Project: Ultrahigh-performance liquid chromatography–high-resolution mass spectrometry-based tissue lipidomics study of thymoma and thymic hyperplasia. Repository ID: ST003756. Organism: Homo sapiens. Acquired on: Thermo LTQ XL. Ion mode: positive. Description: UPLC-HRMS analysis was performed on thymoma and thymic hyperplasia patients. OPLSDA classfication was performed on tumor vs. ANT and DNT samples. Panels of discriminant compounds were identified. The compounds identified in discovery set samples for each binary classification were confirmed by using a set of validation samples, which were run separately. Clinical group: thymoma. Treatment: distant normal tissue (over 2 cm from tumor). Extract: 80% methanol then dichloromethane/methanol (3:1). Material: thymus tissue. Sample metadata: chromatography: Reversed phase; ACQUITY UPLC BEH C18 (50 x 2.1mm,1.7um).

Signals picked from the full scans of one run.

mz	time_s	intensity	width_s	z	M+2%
644.635	878	4.0e3	67	-	-
593.595	878	3.2e3	13	-	-
954.772	879	3.7e3	21	1	-
726.674	879	2.9e3	7	-	-
612.590	879	2.4e3	33	-	-
279.093	879	2.4e3	27	-	-
794.685	880	2.4e4	13	1	16
766.653	880	1.0e4	14	1	-
792.669	880	7.2e3	18	1	-
384.934	880	6.9e3	38	-	-
123.091	880	3.6e3	24	-	-
883.247	881	8.1e3	6	1	53
273.493	881	6.1e3	8	-	-
719.598	881	5.8e3	34	-	-
740.637	881	4.6e3	33	1	-
874.261	881	3.9e3	4	1	-
700.258	881	3.7e3	10	-	-
873.265	881	3.6e3	4	-	-
124.039	881	3.1e3	26	-	-
208.562	881	2.8e3	4	-	-
151.061	881	2.8e3	21	-	-
146.173	881	2.6e3	14	-	-
922.767	881	2.6e3	34	-	-
859.643	881	2.5e3	5	-	-
314.268	881	2.5e3	34	-	-
686.200	881	2.4e3	5	-	-
888.299	882	7.2e3	7	-	-
889.300	882	7.0e3	6	1	-
835.268	882	5.8e3	6	-	-
629.552	882	4.3e3	50	-	-
208.063	882	4.0e3	6	-	-
833.302	882	3.7e3	6	1	-
833.177	882	3.1e3	4	-	-
208.313	882	2.8e3	6	-	-
827.698	883	1.9e4	13	1	-
768.668	883	7.0e3	20	-	-
978.830	883	4.2e3	16	1	-
670.596	883	2.5e3	40	-	-
820.700	884	1.9e4	13	1	-
196.847	884	9.3e3	6	-	-
847.621	884	8.4e3	16	1	-
710.515	884	7.0e3	36	-	-
198.730	884	5.8e3	34	-	-
640.621	884	5.0e3	52	-	-
754.652	884	4.4e3	21	-	-
801.624	884	3.9e3	7	-	-
951.802	884	3.1e3	15	-	-
880.757	884	2.6e3	15	-	-
871.644	885	1.3e4	8	1	-
608.595	885	9.3e3	8	1	-
823.662	885	8.0e3	8	1	-
960.730	885	4.8e3	6	-	-
487.038	885	3.3e3	39	-	-
947.771	885	2.5e3	16	-	-
878.696	886	1.3e4	8	1	-
833.707	886	1.1e4	7	1	-
948.783	886	5.8e3	20	1	-
102.129	886	5.4e3	9	-	-
641.624	886	3.4e3	10	-	-
939.630	886	2.8e3	8	-	-
964.776	886	2.8e3	23	-	-
939.781	886	2.4e3	6	-	-
846.618	887	1.7e4	16	-	-
661.641	887	9.2e3	30	-	-
673.537	887	5.1e3	26	-	-
198.735	887	3.3e3	18	-	-
653.653	887	3.2e3	5	-	-
1005.625	887	3.1e3	5	-	-
920.752	887	2.8e3	12	-	-
1025.821	887	2.8e3	5	-	-
634.611	889	3.0e4	7	1	-
620.632	889	2.7e4	7	1	-
550.626	889	1.3e4	31	1	-
679.669	889	1.1e4	7	1	-
790.556	889	7.4e3	74	-	-
722.626	889	7.3e3	7	-	-
667.505	889	6.9e3	9	1	-
828.680	889	5.4e3	11	1	-
752.637	889	3.4e3	57	-	-
726.621	889	3.1e3	79	-	-
130.122	889	3.1e3	65	-	-
604.601	889	2.9e3	5	-	-
801.488	889	2.5e3	4	-	-
778.655	889	2.5e3	14	-	-
198.721	889	2.5e3	16	-	-
600.517	890	7.4e3	35	1	-
518.454	890	6.0e3	29	-	-
776.650	890	5.1e3	8	-	-
853.684	890	4.2e3	6	-	-
737.543	890	3.4e3	36	-	-
696.611	890	2.8e3	28	-	-
790.631	890	2.6e3	14	-	-
852.681	891	4.4e3	7	-	-
579.532	891	3.7e3	9	-	-
733.614	891	3.6e3	26	-	-
876.726	891	3.4e3	16	-	-
566.548	891	2.8e3	80	-	-
712.606	891	2.7e3	32	-	-
621.600	891	2.4e3	8	-	-
636.627	892	5.2e4	7	1	-
680.478	892	2.7e4	35	1	-
666.601	892	2.7e4	7	1	-
656.580	892	2.4e4	30	-	-
694.632	892	1.6e4	8	1	-
619.525	892	9.3e3	9	1	-
628.549	892	8.2e3	71	-	-
831.692	892	6.9e3	8	1	-
748.643	892	4.7e3	6	-	-
416.372	892	4.2e3	69	-	-
610.538	892	4.2e3	47	-	-
694.595	892	3.9e3	8	-	-
645.540	892	3.7e3	7	-	-
686.617	892	3.6e3	16	-	-
723.628	892	3.1e3	6	-	-
664.453	892	2.7e3	10	-	-
642.565	892	2.5e3	32	-	-
100.075	893	4.4e3	8	-	-
997.305	893	3.7e3	5	1	62
693.522	893	3.0e3	4	-	-
1026.338	893	2.9e3	7	-	-
676.549	893	2.6e3	31	-	-
701.252	893	2.4e3	18	-	-
732.611	894	5.4e3	17	-	-
996.305	894	3.6e3	10	-	-
946.767	894	3.3e3	19	-	-
129.101	894	2.4e3	36	-	-
677.690	895	4.5e4	6	1	5
1153.827	895	1.6e4	6	1	23
597.599	895	9.8e3	59	-	-
854.695	895	9.0e3	8	1	-
736.540	895	7.2e3	15	-	-
1160.758	895	5.6e3	7	1	-
1181.857	895	5.4e3	6	1	-
974.798	895	5.2e3	22	1	-
1158.780	895	5.0e3	4	1	-
662.642	895	4.4e3	19	-	-
788.614	895	3.9e3	10	-	-
835.718	895	3.4e3	29	-	-
133.105	895	3.2e3	97	-	-
540.533	895	3.1e3	44	-	-
705.720	895	2.7e3	5	-	-
299.305	895	2.6e3	27	-	-
755.655	895	2.6e3	23	-	-
904.756	896	6.5e3	17	1	-
580.600	896	6.1e3	6	-	-
312.016	896	4.6e3	97	-	-
624.233	896	3.6e3	41	-	-
830.703	896	3.5e3	5	-	-
490.423	896	3.5e3	8	-	-
692.616	896	3.2e3	7	-	-
724.606	896	3.0e3	29	-	-
682.485	896	2.5e3	16	-	-
798.678	897	1.8e4	6	1	-
238.094	897	1.1e4	161	-	-
902.742	897	4.3e3	21	1	-
782.684	897	3.1e3	68	-	-
432.236	897	2.6e3	40	-	-
956.787	898	1.4e4	11	1	-
930.773	898	1.4e4	12	1	-
657.583	898	9.4e3	24	1	-
716.637	898	7.5e3	11	1	-
844.675	898	7.3e3	11	1	-
928.756	898	6.9e3	11	1	-
679.706	898	5.2e3	6	-	-
747.630	898	4.2e3	43	-	-
680.708	898	3.9e3	5	-	-
687.554	898	2.9e3	31	-	-
131.117	898	2.9e3	41	-	-
112.094	898	2.5e3	7	-	-
684.612	899	3.7e4	16	1	-
744.668	899	1.4e4	7	1	-
958.804	899	1.3e4	9	1	-
568.564	899	1.2e4	49	-	-
121.119	899	3.6e3	40	-	-
128.070	899	2.5e3	11	-	-
789.670	899	2.5e3	6	-	-
800.303	900	7.3e3	12	-	-
636.554	900	3.3e3	45	-	-
803.698	901	1.5e4	7	1	-
196.851	901	8.1e3	5	-	-
913.765	901	5.6e3	20	-	-
818.660	901	4.6e3	9	1	-
862.752	901	2.9e3	12	-	-
974.746	902	2.3e4	6	1	22
652.657	902	4.7e3	7	1	-
894.690	902	3.9e3	7	-	-
660.662	902	3.3e3	4	-	-
670.608	902	3.2e3	9	1	-
218.211	902	2.7e3	51	-	-
953.647	903	1.1e4	7	1	-
198.733	903	3.6e3	12	-	-
198.735	903	2.9e3	22	-	-
143.081	903	2.7e3	6	-	-
885.661	904	5.6e4	8	1	12
837.679	904	4.5e4	7	1	10
604.600	904	1.1e4	8	-	-
827.674	904	9.3e3	8	2	-
196.853	904	8.9e3	5	-	-
203.927	904	8.6e3	8	-	-
912.761	904	7.9e3	17	-	-
